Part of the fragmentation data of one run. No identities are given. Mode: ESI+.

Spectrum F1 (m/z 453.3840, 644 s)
55.0560|0.073
57.0352|0.043
57.0716|0.096
60.0826|0.110
62.0618|0.199
67.0563|0.053
69.0717|0.088
71.0875|0.061
81.0720|0.053
83.0876|0.062
85.0304|0.831
85.1032|0.044
86.0338|0.133
95.0874|0.055
282.2830|0.062
313.2784|0.527
436.2893|0.400
453.3836|1.000

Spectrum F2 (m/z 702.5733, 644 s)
60.0825|0.096
71.0748|0.036
86.0984|0.375
87.1017|0.042
98.9862|0.033
104.1091|0.042
125.0020|0.277
184.0763|1.000
185.0798|0.156
702.5732|0.623

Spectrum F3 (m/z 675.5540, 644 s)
60.0826|0.078
71.0748|0.033
86.0984|0.351
104.1090|0.031
125.0020|0.230
184.0763|1.000
675.5535|0.508

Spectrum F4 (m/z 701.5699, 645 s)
60.0826|0.083
71.0748|0.031
86.0984|0.366
104.1090|0.030
125.0020|0.236
184.0763|1.000
701.5695|0.561

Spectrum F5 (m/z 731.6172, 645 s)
60.0826|0.087
71.0748|0.031
86.0984|0.366
104.1091|0.033
125.0020|0.243
184.0763|1.000
731.6191|0.510

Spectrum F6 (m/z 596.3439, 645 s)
60.0825|0.100
71.0748|0.049
86.0984|0.419
98.9862|0.030
104.1090|0.054
125.0020|0.255
184.0763|1.000
596.3442|0.717

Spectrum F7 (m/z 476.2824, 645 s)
57.0716|0.053
67.9936|0.009
71.0873|0.035
81.0719|0.010
83.0873|0.013
85.1032|0.024
86.0981|0.012
95.0876|0.023
109.1030|0.009
120.9682|0.075
146.0000|0.011
176.9948|0.016
195.0059|0.065
313.2784|0.202
353.2710|0.034
415.2288|0.077
433.2391|0.223
476.2818|1.000

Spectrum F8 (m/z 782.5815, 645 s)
60.0825|0.086
71.0748|0.039
86.0984|0.400
98.9862|0.031
125.0020|0.242
184.0763|1.000
782.5809|0.609

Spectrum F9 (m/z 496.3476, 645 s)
57.0717|0.029
60.0825|0.131
71.0748|0.037
86.0984|0.396
104.1091|0.524
125.0020|0.229
184.0763|0.967
478.3351|0.034
496.3473|1.000

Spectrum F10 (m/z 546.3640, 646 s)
60.0825|0.155
71.0748|0.045
76.0234|0.060
86.0984|0.452
104.1091|0.714
125.0019|0.240
184.0762|0.806
546.3647|1.000

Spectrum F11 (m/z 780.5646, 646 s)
60.0825|0.077
67.0560|0.038
71.0748|0.064
81.0718|0.041
86.0984|0.479
95.0875|0.032
98.9861|0.032
104.1091|0.029
125.0020|0.222
146.9840|0.148
184.0763|0.876
780.5642|1.000

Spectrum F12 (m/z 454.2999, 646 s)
57.0717|0.141
62.0618|0.190
69.0716|0.029
71.0874|0.079
81.0718|0.040
83.0873|0.029
85.1030|0.052
95.0874|0.040
97.1030|0.024
98.9862|0.023
109.1030|0.031
155.0130|0.026
282.2843|0.077
313.2784|0.658
436.2894|0.400
454.2994|1.000

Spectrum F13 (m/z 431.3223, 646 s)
81.0718|0.072
95.0875|0.114
97.0668|0.326
97.1032|0.042
105.0719|0.051
107.0874|0.071
109.1032|0.064
119.0876|0.053
121.0669|0.043
121.1034|0.051
133.1034|0.058
149.0986|0.055
159.1194|0.060
177.1303|0.130
367.3045|0.049
395.3004|0.144
413.3115|0.099
431.3220|1.000

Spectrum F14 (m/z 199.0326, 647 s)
55.9361|0.070
74.0983|0.176
78.9989|0.089
97.0096|0.237
100.0779|0.052
106.9940|0.392
125.0047|1.000
128.9529|0.116
130.0102|0.066
135.9474|0.046
146.9637|0.104
148.0208|0.136
153.9584|0.045
158.0054|0.459
158.9639|0.064
176.0162|0.383
176.9745|0.042
199.0321|0.034

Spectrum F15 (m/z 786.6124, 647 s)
60.0825|0.095
71.0748|0.043
86.0984|0.419
98.9862|0.035
104.1090|0.031
125.0020|0.252
184.0763|1.000
185.0798|0.054
786.6091|0.653

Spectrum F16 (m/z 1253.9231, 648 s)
60.0826|0.101
71.0748|0.050
86.0984|0.374
98.9862|0.037
104.1091|0.224
125.0020|0.211
184.0763|1.000
1253.9220|0.349

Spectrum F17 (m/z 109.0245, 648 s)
67.0561|0.055
74.9995|0.050
77.0031|0.070
78.0006|0.035
86.0084|1.000
87.0060|0.437
95.0136|0.132
96.0114|0.061
98.0154|0.126
109.0244|0.061

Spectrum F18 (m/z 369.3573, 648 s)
55.0559|0.065
57.0716|0.066
67.0561|0.071
69.0717|0.092
81.0718|0.170
83.0875|0.076
93.0720|0.064
95.0875|0.164
105.0719|0.096
107.0877|0.075
109.1033|0.142
121.1033|0.071
135.1191|0.102
147.1191|0.204
149.1355|0.060
161.1349|0.156
310.2867|0.065
369.3576|1.000

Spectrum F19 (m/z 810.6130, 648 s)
60.0825|0.089
71.0747|0.041
86.0984|0.388
104.1090|0.035
125.0019|0.246
184.0762|1.000
810.6113|0.624

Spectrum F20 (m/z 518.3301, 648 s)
57.0716|0.039
60.0825|0.029
71.0747|0.026
71.0874|0.028
86.0984|0.148
104.1090|0.569
146.9840|0.135
313.2783|0.088
459.2549|0.189
518.3297|1.000

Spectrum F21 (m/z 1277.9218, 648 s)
60.0825|0.109
71.0748|0.059
86.0984|0.415
98.9862|0.039
104.1091|0.265
125.0020|0.242
184.0763|1.000
1277.9226|0.319

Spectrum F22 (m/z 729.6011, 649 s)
60.0825|0.082
71.0748|0.038
86.0984|0.375
125.0020|0.244
184.0763|1.000
729.6009|0.554

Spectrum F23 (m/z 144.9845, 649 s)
62.9308|0.257
71.0510|0.088
93.0386|0.035
99.0461|0.338
103.9574|0.048
121.9683|1.000
127.0411|0.079
144.9845|0.201

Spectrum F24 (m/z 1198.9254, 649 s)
60.0825|0.089
71.0748|0.047
86.0984|0.368
98.9861|0.036
104.1090|0.164
125.0020|0.236
184.0763|1.000
1198.9265|0.363

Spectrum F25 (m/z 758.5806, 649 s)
60.0825|0.079
71.0748|0.034
86.0984|0.369
125.0020|0.233
184.0763|1.000
758.5806|0.632

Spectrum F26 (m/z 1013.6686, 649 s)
57.0716|0.041
60.0826|0.063
71.0748|0.039
71.0874|0.041
86.0984|0.230
104.1091|1.000
146.9841|0.177
313.2785|0.094
459.2551|0.555
518.3293|0.049
1013.6693|0.751

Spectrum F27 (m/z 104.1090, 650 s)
58.0669|0.310
60.0825|0.181
86.0620|0.011
104.1090|1.000

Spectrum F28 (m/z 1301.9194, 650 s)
60.0825|0.101
71.0748|0.052
86.0984|0.375
98.9862|0.042
104.1090|0.257
125.0020|0.243
184.0763|1.000
1301.9222|0.354

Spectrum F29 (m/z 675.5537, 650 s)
60.0825|0.081
71.0748|0.034
86.0984|0.343
125.0020|0.237
184.0763|1.000
675.5536|0.476

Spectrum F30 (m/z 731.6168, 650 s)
60.0825|0.074
71.0747|0.030
86.0984|0.353
104.1090|0.033
125.0019|0.229
184.0762|1.000
731.6179|0.536

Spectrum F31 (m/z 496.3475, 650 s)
57.0716|0.050
60.0825|0.240
61.0858|0.037
71.0748|0.056
86.0983|0.646
87.1016|0.165
98.9861|0.033
104.1090|1.000
105.1123|0.378
106.1134|0.072
125.0019|0.334
126.0056|0.045
127.0063|0.064
184.0762|0.873
185.0798|0.385
186.0807|0.274
480.3436|0.065

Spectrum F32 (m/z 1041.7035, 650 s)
60.0825|0.165
71.0748|0.055
86.0984|0.455
104.1090|0.871
125.0019|0.237
184.0762|1.000
1041.7034|0.664

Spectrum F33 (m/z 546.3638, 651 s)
60.0825|0.135
71.0749|0.040
86.0984|0.366
98.9861|0.023
104.1091|0.595
125.0020|0.212
184.0763|0.681
546.3638|1.000

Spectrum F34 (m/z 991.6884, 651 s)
60.0826|0.146
71.0748|0.044
86.0984|0.394
104.1091|0.887
125.0020|0.175
184.0763|1.000
478.3363|0.049
496.3477|0.059
991.6874|0.793

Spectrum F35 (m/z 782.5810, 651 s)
60.0826|0.087
71.0748|0.040
86.0984|0.415
98.9862|0.033
104.1090|0.031
125.0020|0.252
184.0763|1.000
782.5811|0.632

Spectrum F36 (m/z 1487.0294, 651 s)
60.0825|0.154
71.0748|0.057
86.0984|0.394
104.1090|0.897
125.0020|0.203
184.0762|1.000
478.3361|0.061
496.3468|0.085
991.6865|0.196
1487.0267|0.126

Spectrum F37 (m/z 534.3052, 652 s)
60.0825|0.030
71.0747|0.035
86.0984|0.170
104.1091|0.575
534.3038|1.000

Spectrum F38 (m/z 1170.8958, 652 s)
60.0825|0.089
71.0748|0.043
86.0984|0.347
98.9862|0.036
104.1090|0.165
125.0020|0.213
184.0763|1.000
1170.8943|0.340

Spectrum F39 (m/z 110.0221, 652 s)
78.0006|0.083
87.0060|1.000
96.0112|0.181
99.0155|0.043
108.0178|0.036
110.0220|0.041

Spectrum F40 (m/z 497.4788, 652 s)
57.0716|0.037
60.0825|0.215
61.0859|0.038
71.0749|0.066
86.0984|0.577
87.1017|0.140
98.9862|0.039
104.1090|1.000
105.1123|0.285
125.0020|0.345
126.0055|0.034
184.0762|0.984
185.0797|0.262
479.3396|0.058

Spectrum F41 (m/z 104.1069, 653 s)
50.9847|0.013
58.0669|0.325
60.0826|0.200
96.9550|0.031
104.1090|1.000

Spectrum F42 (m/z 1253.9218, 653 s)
60.0825|0.094
71.0748|0.044
86.0984|0.345
98.9862|0.032
104.1091|0.205
125.0020|0.208
184.0763|1.000
1253.9224|0.305

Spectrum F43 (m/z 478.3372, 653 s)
56.0512|0.021
57.0716|0.066
71.0748|0.118
71.0873|0.042
81.0718|0.019
85.1031|0.026
86.0984|0.602
95.0875|0.032
98.9862|0.036
125.0020|0.162
137.0021|0.019
163.0180|0.172
181.0288|0.034
184.0762|0.055
419.2617|0.066
478.3364|1.000

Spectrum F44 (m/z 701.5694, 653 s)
60.0825|0.082
71.0748|0.033
86.0983|0.358
104.1091|0.031
125.0019|0.228
184.0762|1.000
701.5690|0.520

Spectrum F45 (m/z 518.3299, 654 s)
57.0717|0.040
60.0823|0.021
71.0750|0.028
71.0874|0.026
86.0983|0.150
104.1091|0.551
146.9841|0.144
313.2784|0.088
459.2550|0.209
518.3297|1.000

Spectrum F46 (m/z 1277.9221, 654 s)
60.0825|0.107
71.0748|0.056
86.0984|0.418
98.9862|0.039
104.1090|0.249
125.0020|0.233
184.0763|1.000
1277.9221|0.314

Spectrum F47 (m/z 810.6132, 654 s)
60.0826|0.082
71.0748|0.046
86.0984|0.395
98.9862|0.032
104.1090|0.031
125.0020|0.233
184.0763|1.000
810.6114|0.596

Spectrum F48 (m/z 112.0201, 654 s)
79.9985|0.049
83.0876|0.043
84.0827|0.047
88.0062|0.177
89.0039|1.000
96.9548|0.039
97.0115|0.091
98.0093|0.913
100.0129|0.271
101.0131|0.031
107.0148|0.044
112.0199|0.086

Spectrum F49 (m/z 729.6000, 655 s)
60.0825|0.068
71.0748|0.035
86.0984|0.342
125.0019|0.219
184.0762|1.000
729.6009|0.538

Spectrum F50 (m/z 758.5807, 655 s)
60.0825|0.081
71.0748|0.039
86.0984|0.391
125.0020|0.258
184.0763|1.000
758.5804|0.665

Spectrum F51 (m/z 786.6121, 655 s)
60.0825|0.087
71.0748|0.042
86.0984|0.398
104.1091|0.038
125.0020|0.241
184.0763|1.000
185.0800|0.048
786.6089|0.586

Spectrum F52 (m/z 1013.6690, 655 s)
57.0716|0.049
60.0825|0.064
71.0748|0.045
71.0873|0.030
86.0984|0.232
104.1090|1.000
146.9840|0.188
313.2783|0.106
459.2549|0.632
518.3296|0.050
1013.6691|0.734

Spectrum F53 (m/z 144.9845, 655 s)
62.9308|0.298
71.0509|0.082
99.0461|0.323
103.9574|0.049
121.9683|1.000
127.0410|0.077
144.9844|0.239

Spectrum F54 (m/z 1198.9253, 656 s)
60.0825|0.094
71.0748|0.048
86.0983|0.371
98.9861|0.037
104.1090|0.176
125.0019|0.250
184.0762|1.000
1198.9261|0.342

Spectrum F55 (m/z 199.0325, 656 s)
55.9361|0.075
74.0982|0.223
78.9988|0.069
97.0095|0.214
100.0777|0.051
106.9939|0.342
125.0046|1.000
128.9528|0.147
130.0100|0.057
146.9635|0.153
148.0207|0.154
153.9583|0.047
158.0052|0.431
158.9637|0.089
169.9799|0.051
176.0161|0.433
176.9746|0.074
199.0318|0.042

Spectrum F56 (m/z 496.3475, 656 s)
57.0715|0.029
60.0825|0.145
71.0747|0.048
86.0983|0.421
104.1090|0.643
125.0019|0.206
184.0761|0.731
478.3367|0.033
496.3472|1.000

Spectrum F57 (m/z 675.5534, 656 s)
60.0825|0.084
71.0748|0.033
86.0983|0.357
125.0019|0.239
184.0762|1.000
675.5532|0.506

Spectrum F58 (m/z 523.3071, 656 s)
58.0669|0.042
60.0825|0.121
71.0749|0.066
86.0984|0.575
87.1017|0.068
98.9861|0.039
104.1091|0.419
125.0020|0.269
163.0180|0.036
184.0762|1.000
185.0799|0.223
214.9437|0.056
256.0076|0.034
478.3361|0.076
523.3054|0.435

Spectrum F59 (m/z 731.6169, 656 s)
60.0825|0.085
71.0748|0.032
86.0984|0.376
104.1090|0.031
125.0019|0.244
184.0762|1.000
731.6185|0.505

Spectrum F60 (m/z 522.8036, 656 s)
60.0826|0.084
71.0748|0.038
86.0984|0.391
104.1090|0.100
125.0020|0.231
184.0763|1.000
185.0798|0.035
522.8064|0.033

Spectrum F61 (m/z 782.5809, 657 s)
60.0825|0.086
71.0748|0.039
86.0984|0.365
98.9862|0.031
125.0020|0.225
184.0763|1.000
782.5808|0.665

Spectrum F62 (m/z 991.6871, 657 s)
60.0826|0.136
71.0748|0.045
86.0984|0.409
104.1091|0.861
125.0020|0.191
184.0763|1.000
478.3361|0.047
496.3455|0.052
991.6871|0.744

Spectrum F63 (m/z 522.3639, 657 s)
60.0826|0.089
86.0984|0.372
104.1090|0.048
125.0020|0.228
184.0763|1.000
522.3637|0.603

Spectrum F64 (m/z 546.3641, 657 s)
60.0825|0.134
71.0748|0.041
86.0984|0.405
98.9861|0.026
104.1091|0.648
125.0020|0.209
184.0763|0.745
546.3636|1.000

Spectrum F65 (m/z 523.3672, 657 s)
60.0825|0.119
71.0748|0.063
86.0984|0.479
87.1016|0.076
98.9863|0.040
104.1090|0.278
125.0020|0.281
184.0763|1.000
185.0798|0.245
214.9434|0.037
478.3371|0.045
523.3682|0.735

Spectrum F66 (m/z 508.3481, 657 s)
60.0825|0.120
71.0748|0.035
86.0984|0.365
104.1091|0.749
125.0020|0.169
184.0763|0.789
325.2780|0.025
490.3359|0.042
508.3477|1.000

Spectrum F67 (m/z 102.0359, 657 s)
56.0512|0.106
56.9666|0.151
57.0353|0.105
58.0669|0.041
60.0462|0.156
61.0414|0.049
74.0619|0.124
79.0197|0.069
84.0463|0.101
85.0304|1.000
87.0698|0.168
88.0252|0.050

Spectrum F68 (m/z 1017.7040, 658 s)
60.0825|0.107
71.0748|0.039
86.0984|0.370
104.1091|0.348
125.0020|0.179
184.0763|1.000
1017.7029|0.438

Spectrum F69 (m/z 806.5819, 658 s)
60.0825|0.091
71.0748|0.041
86.0984|0.399
98.9862|0.034
125.0020|0.244
184.0763|1.000
806.5807|0.613

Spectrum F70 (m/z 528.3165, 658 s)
55.0557|0.029
62.0618|0.110
67.0560|0.063
79.0561|0.056
81.0718|0.049
86.0983|0.035
91.0561|0.073
93.0718|0.067
95.0875|0.040
98.9861|0.031
104.1091|0.059
105.0721|0.035
107.0874|0.029
119.0875|0.033
131.0876|0.026
387.2941|0.072
510.3065|0.131
528.3163|1.000

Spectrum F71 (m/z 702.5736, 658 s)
60.0825|0.079
71.0748|0.032
86.0984|0.380
87.1016|0.051
98.9862|0.034
104.1090|0.046
125.0020|0.261
184.0762|1.000
185.0798|0.139
702.5729|0.607

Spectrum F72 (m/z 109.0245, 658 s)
67.0559|0.031
74.9993|0.051
77.0029|0.085
78.0007|0.044
86.0083|1.000
87.0060|0.433
95.0136|0.133
96.0113|0.064
98.0155|0.127
109.0244|0.077

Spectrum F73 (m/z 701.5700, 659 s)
60.0825|0.079
71.0748|0.033
86.0984|0.355
104.1090|0.035
125.0020|0.220
184.0762|1.000
701.5693|0.530

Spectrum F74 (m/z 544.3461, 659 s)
55.0560|0.049
57.0352|0.027
57.0716|0.030
67.0560|0.043
69.0717|0.069
71.0748|0.034
81.0718|0.051
83.0874|0.049
86.0984|0.220
93.0718|0.026
95.0875|0.051
97.1032|0.030
104.1090|0.056
121.1032|0.031
146.9840|0.315
184.0762|0.073
339.2945|0.140
544.3458|1.000

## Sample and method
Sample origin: Homo sapiens
Study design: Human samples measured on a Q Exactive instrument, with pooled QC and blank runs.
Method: Q Exactive
Data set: data grenoble-08-06-2020-blabla
Tags: chu
